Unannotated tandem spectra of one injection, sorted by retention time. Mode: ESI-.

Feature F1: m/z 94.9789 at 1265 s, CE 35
strong (>30%): 76.9684 94.9790
weak (<5%): 58.9703

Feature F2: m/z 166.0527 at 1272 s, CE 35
strong (>30%): 79.9556 166.0525
medium (5-30%): 68.9941
weak (<5%): 60.9914 80.9634 122.9659 140.9764

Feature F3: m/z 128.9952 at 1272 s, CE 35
strong (>30%): 58.9923 68.9941 128.9952
medium (5-30%): 85.0281 85.0643 87.0550
weak (<5%): 53.9344

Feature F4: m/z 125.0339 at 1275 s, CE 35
strong (>30%): 52.0796 52.9116 57.2087 59.1101 62.4179 63.6207 68.6737 75.7049 91.2418 125.0336

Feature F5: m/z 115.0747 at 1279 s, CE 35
strong (>30%): 71.0122 115.0747
medium (5-30%): 59.0123 68.9942 71.0486 73.0390 74.9922 98.0230

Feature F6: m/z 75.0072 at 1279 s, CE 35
strong (>30%): 75.0071
weak (<5%): 67.8606 72.9914

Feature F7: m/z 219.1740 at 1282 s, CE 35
strong (>30%): 219.1740
weak (<5%): 78.9573

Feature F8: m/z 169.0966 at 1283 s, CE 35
strong (>30%): 169.0965
medium (5-30%): 58.0281 67.9515 71.0120 83.9184 87.0079 94.9914 125.0955 142.1218

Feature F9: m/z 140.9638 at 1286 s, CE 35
strong (>30%): 74.9921
medium (5-30%): 75.9929
weak (<5%): 56.9942 117.0391 140.9637

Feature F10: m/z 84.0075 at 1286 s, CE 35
strong (>30%): 59.9294 67.9584 77.1900 77.4862 79.2998 79.3170

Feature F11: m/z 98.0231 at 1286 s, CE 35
strong (>30%): 98.0230
weak (<5%): 64.8969 67.9242 68.9944

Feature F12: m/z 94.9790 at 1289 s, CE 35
strong (>30%): 76.9683 94.9789
weak (<5%): 58.9703

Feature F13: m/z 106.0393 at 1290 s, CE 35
strong (>30%): 87.9236 106.0394
medium (5-30%): 65.0128 103.9185

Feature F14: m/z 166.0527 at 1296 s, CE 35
strong (>30%): 79.9556 166.0525
medium (5-30%): 68.9941
weak (<5%): 60.9915 80.9635 122.9657 140.9762

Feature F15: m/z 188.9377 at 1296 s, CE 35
strong (>30%): 56.9942 188.9377
medium (5-30%): 59.9837 114.9634 148.9599
weak (<5%): 94.9421 162.9585 167.0408

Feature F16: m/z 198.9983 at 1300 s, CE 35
strong (>30%): 128.9950
medium (5-30%): 58.9923 68.9941 78.9572 146.9857 154.9582
weak (<5%): 74.9919 132.9821 155.1059 172.9759 176.9402

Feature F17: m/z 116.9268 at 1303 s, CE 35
strong (>30%): 60.9915 73.0278 116.9268
medium (5-30%): 72.9681 99.9240
weak (<5%): 59.0123 74.9920 99.0071

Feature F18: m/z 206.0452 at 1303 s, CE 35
strong (>30%): 166.0525
medium (5-30%): 74.9921 188.9379
weak (<5%): 56.9943 79.9557 140.9641 158.9742 162.9585

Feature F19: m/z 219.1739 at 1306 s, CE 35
strong (>30%): 219.1740
weak (<5%): 219.0959 219.1398 219.2188 219.2633

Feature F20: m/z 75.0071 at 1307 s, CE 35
strong (>30%): 75.0071
weak (<5%): 60.4441 72.9914 73.0279

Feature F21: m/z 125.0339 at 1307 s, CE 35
strong (>30%): 50.7587 53.6319 55.7167 62.7123 63.1473 99.5882 125.0340

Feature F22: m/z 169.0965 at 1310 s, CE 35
strong (>30%): 169.0964
medium (5-30%): 67.9347 71.0125 94.9916 125.0959 125.9095
weak (<5%): 53.0729

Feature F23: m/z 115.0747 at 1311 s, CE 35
strong (>30%): 71.0122 115.0747
medium (5-30%): 59.0122 68.9941 71.0484 74.9921 98.0227 98.1138

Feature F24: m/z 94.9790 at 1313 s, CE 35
strong (>30%): 76.9684 94.9789
weak (<5%): 58.9703

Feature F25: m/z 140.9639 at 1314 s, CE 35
strong (>30%): 74.9922
medium (5-30%): 56.9942 75.9929
weak (<5%): 122.9660 140.9642

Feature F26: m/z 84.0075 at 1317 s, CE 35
strong (>30%): 51.7619 54.6160 68.8693

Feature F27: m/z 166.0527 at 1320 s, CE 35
strong (>30%): 79.9557 166.0525
medium (5-30%): 68.9941
weak (<5%): 60.9915 80.9635 122.9657 140.9763

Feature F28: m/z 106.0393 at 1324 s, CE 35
strong (>30%): 106.0394
medium (5-30%): 58.9728 59.8674 65.0128 65.4776 82.5300 98.7559

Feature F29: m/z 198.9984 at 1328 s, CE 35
strong (>30%): 68.9941 128.9951
medium (5-30%): 58.9923 78.9575 146.9858 154.9583
weak (<5%): 58.9949 132.9833

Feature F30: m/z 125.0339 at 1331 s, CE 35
strong (>30%): 61.4232 69.0326 98.4638 108.8094 125.0335

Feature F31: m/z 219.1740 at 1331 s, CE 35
strong (>30%): 219.1740
weak (<5%): 219.0912 219.1386 219.2200 219.2691

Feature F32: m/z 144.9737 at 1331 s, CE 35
strong (>30%): 56.9942
medium (5-30%): 60.9915 83.0485 99.0411 99.0803 100.9838 101.0591 137.8224
weak (<5%): 91.1017 135.0621

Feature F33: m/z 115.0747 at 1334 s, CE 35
strong (>30%): 71.0122 115.0748
medium (5-30%): 59.0123 68.9943 71.0488 74.9923 87.0547 95.0659

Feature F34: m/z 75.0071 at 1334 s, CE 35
strong (>30%): 75.0071
weak (<5%): 59.3242 62.7503 72.9914 73.0278

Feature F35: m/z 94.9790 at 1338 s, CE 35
strong (>30%): 76.9683 94.9789
weak (<5%): 58.9704

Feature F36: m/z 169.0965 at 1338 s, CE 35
strong (>30%): 169.0963
medium (5-30%): 82.0278 92.1307 94.9912 125.0956 142.1221 150.9368

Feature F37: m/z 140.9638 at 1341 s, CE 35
strong (>30%): 74.9922
medium (5-30%): 75.9930
weak (<5%): 56.9943 117.0392 140.9639

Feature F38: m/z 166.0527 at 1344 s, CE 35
strong (>30%): 79.9556 166.0525
medium (5-30%): 68.9941
weak (<5%): 60.9914 80.9635 122.9656 140.9761

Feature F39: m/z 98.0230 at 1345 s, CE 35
strong (>30%): 98.0230
medium (5-30%): 60.9916
weak (<5%): 60.8086 91.3338 93.0474

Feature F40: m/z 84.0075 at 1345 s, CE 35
strong (>30%): 66.8028 70.9004 72.8373 75.7563 80.0187

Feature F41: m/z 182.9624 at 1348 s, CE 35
strong (>30%): 112.9595
medium (5-30%): 112.9841 182.9631
weak (<5%): 68.9943 75.9872 112.9293

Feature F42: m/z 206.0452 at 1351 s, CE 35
strong (>30%): 166.0527
medium (5-30%): 74.9921 79.9558 188.9374
weak (<5%): 56.9942 140.9637

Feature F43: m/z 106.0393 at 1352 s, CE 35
strong (>30%): 106.0393
medium (5-30%): 57.9417 65.0129

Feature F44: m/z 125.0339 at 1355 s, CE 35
strong (>30%): 50.3957 52.3986 56.4859 60.5230 64.8471 65.1035 65.9970 75.9983 76.1406 90.3878 91.2424 97.3373 125.0336

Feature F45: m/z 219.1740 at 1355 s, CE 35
strong (>30%): 219.1740
weak (<5%): 78.9574

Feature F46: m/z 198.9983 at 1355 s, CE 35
strong (>30%): 128.9951
medium (5-30%): 58.9923 68.9941 78.9574 146.9857 154.9583
weak (<5%): 90.9696 132.9826 176.9403 180.9541

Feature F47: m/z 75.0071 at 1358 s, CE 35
strong (>30%): 75.0071
weak (<5%): 53.3078 66.9728 72.9914

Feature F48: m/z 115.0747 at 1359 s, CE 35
strong (>30%): 71.0122 115.0746
medium (5-30%): 59.0122 68.9940 71.0485 74.9920 98.0228

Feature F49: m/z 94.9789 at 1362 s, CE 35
strong (>30%): 76.9684 94.9789

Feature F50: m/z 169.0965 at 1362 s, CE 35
strong (>30%): 169.0966
medium (5-30%): 71.0123 125.0955 142.1222
weak (<5%): 62.9237

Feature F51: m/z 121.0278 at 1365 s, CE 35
strong (>30%): 94.9914 121.0277
medium (5-30%): 93.0331
weak (<5%): 61.0128 79.9557

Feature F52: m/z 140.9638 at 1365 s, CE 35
strong (>30%): 74.9921
medium (5-30%): 56.9942 75.9930
weak (<5%): 60.9916 104.9680 122.9660

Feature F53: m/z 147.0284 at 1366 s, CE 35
strong (>30%): 88.0813 98.0306 130.0485 147.0275

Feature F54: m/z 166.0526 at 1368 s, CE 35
strong (>30%): 79.9557 166.0526
medium (5-30%): 68.9941
weak (<5%): 60.9915 80.9635 122.9658 140.9765

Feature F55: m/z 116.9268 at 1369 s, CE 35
strong (>30%): 116.9268
medium (5-30%): 60.9915 72.9681 73.0278 99.9241
weak (<5%): 59.0122 63.9957

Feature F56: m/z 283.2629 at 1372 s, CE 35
strong (>30%): 283.2628
weak (<5%): 166.0529

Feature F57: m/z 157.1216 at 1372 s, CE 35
strong (>30%): 90.9697 157.1217
medium (5-30%): 113.0589
weak (<5%): 60.0906 69.0865 69.0905 73.0279 74.9920

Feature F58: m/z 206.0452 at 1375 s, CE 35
strong (>30%): 166.0526
medium (5-30%): 79.9556
weak (<5%): 56.9941 162.9574 188.9375

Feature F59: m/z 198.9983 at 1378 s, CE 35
strong (>30%): 128.9951
medium (5-30%): 58.9923 68.9941 146.9858 154.9581
weak (<5%): 129.0338 130.9906 181.1333

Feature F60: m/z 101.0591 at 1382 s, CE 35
strong (>30%): 56.9943 60.9915 101.0590
weak (<5%): 61.9867 73.0278 99.0410

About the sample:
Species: Mus musculus
MS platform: Thermo Q Exactive Orbitrap
Preparation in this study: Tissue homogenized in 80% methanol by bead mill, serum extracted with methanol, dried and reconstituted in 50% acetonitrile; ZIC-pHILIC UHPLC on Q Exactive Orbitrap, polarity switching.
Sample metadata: material: fetal brain; treatment: 13C-glucose infusion of dam for 3 hours; time: embryonic day 18; health: normal pregnancy (euglycemic); genotype: wild type dam
Title: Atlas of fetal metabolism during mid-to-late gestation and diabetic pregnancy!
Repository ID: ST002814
